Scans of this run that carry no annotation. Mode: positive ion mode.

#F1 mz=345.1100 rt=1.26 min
strong (>30%): 183.062
medium (5-30%): 185.041
weak (<5%): 136.076 132.044

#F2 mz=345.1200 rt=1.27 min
strong (>30%): 183.062
medium (5-30%): 185.042
weak (<5%): 136.075

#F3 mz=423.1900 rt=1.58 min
strong (>30%): 107.049 108.052
medium (5-30%): 109.055 110.057

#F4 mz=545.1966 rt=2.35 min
strong (>30%): 383.203
medium (5-30%): 296.336 344.186

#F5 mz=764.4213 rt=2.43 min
strong (>30%): 764.423
medium (5-30%): 137.096 111.080 746.408 617.765 401.217 637.918 422.670 643.351 397.935 335.400 208.935 165.091 379.457 135.968
weak (<5%): 100.908

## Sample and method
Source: Cucumis melo
Mass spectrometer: Q Exactive
Sample: material: root, start section; treatment: Bacillus velezensis FZB42; time: 5 days; genotype: FZB42 fen mutant
Data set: bacterized roots
Tags: Bacterized melon roots
MassIVE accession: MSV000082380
